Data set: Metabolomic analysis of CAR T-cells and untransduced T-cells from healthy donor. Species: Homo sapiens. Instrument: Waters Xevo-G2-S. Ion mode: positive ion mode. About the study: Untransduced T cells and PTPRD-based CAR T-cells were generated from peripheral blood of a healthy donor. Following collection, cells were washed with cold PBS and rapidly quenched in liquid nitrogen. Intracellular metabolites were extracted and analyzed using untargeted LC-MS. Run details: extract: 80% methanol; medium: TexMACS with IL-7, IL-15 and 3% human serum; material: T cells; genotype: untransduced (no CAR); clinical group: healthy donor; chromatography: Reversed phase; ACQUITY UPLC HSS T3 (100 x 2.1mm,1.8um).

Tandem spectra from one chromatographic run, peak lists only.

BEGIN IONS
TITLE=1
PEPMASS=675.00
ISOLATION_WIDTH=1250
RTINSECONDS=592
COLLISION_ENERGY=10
84.97 100
96.97 19
97.98 17
98.97 16
124.97 15
136.07 19
142.17 18
186.24 31
201.06 54
242.31 56
279.12 61
299.14 16
371.24 21
431.26 48
604.39 66
604.89 40
605.39 14
1185.78 21
END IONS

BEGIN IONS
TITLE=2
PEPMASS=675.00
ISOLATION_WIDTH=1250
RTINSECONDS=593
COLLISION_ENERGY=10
84.97 100
96.97 16
97.98 16
98.97 15
124.97 15
136.07 22
142.17 19
186.24 31
201.06 53
242.31 60
279.12 57
299.14 23
371.24 28
403.26 17
431.26 31
604.39 54
604.89 34
1185.78 14
END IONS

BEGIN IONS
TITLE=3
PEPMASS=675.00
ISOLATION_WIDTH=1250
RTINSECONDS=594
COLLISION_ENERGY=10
84.97 100
96.97 16
97.98 14
98.97 16
106.96 12
124.97 13
136.07 17
142.17 20
186.24 29
201.06 51
242.30 57
279.12 52
299.14 18
371.23 33
403.26 18
431.26 20
604.39 27
604.89 15
END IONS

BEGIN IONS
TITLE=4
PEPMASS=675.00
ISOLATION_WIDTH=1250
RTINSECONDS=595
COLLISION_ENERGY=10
84.97 100
96.97 15
97.98 14
98.97 17
106.96 12
124.97 16
136.07 21
142.17 19
186.24 28
201.06 50
242.30 57
252.18 13
279.12 56
371.24 39
403.26 20
431.26 16
604.39 12
707.46 13
END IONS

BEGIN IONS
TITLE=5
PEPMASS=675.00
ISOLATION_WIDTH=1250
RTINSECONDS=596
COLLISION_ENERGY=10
84.97 100
96.97 16
97.98 15
98.97 15
106.96 13
124.97 16
136.07 21
142.17 22
186.24 31
201.06 51
242.30 64
243.31 12
279.12 59
280.12 12
371.24 44
381.22 17
403.26 23
707.45 13
END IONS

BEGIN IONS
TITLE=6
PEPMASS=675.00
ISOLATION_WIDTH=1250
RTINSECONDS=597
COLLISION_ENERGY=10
84.97 100
96.97 17
97.98 15
98.97 17
124.97 15
136.07 21
142.17 22
186.24 30
201.06 55
242.30 69
243.31 13
279.12 61
280.12 13
371.24 45
381.22 30
403.26 25
579.39 14
637.40 21
END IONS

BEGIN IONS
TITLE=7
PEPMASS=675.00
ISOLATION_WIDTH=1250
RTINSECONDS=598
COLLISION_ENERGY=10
84.97 100
96.97 17
97.98 14
98.97 16
124.97 16
136.07 21
142.17 22
186.24 30
201.06 53
242.30 67
243.31 13
279.12 63
280.12 13
371.24 42
381.22 25
403.26 23
626.40 23
637.39 19
END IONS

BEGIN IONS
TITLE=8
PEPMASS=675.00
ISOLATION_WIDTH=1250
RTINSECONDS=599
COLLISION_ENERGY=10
84.97 100
96.97 16
97.98 14
98.97 17
106.96 12
124.97 15
136.07 20
142.17 21
186.24 30
201.06 53
242.30 65
279.12 55
371.24 36
403.26 20
626.40 53
626.90 32
627.41 15
1229.82 13
END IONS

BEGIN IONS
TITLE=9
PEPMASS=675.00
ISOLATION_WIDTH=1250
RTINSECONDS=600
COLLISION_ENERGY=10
84.97 100
96.97 17
97.98 16
98.97 16
124.97 15
136.07 23
142.17 24
186.24 30
201.06 53
242.30 68
279.12 61
371.24 32
403.26 17
475.29 90
476.30 22
626.40 61
626.91 35
627.41 17
END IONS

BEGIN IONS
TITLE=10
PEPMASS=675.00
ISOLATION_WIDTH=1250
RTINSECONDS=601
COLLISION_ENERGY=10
84.97 32
96.97 6
98.97 6
124.97 5
136.07 7
142.17 7
186.24 10
201.06 15
215.15 9
242.30 21
279.12 19
371.24 8
459.21 5
475.29 100
476.30 24
477.30 6
626.40 12
626.90 7
END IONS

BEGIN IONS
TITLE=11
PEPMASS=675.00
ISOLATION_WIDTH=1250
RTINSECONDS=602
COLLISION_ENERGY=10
84.97 23
96.97 4
97.98 3
98.97 4
124.97 3
136.07 5
142.17 6
186.24 7
201.06 11
215.15 9
242.31 16
279.12 13
371.24 4
459.21 4
475.29 100
476.30 24
477.30 5
626.41 4
END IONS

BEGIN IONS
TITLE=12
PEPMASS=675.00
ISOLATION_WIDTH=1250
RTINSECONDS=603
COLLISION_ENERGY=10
84.97 36
96.97 6
97.98 5
98.97 6
106.96 5
124.97 5
136.07 8
142.17 9
186.24 11
201.06 18
215.15 9
242.30 24
243.31 5
279.12 20
371.24 5
475.29 100
476.30 24
477.30 5
END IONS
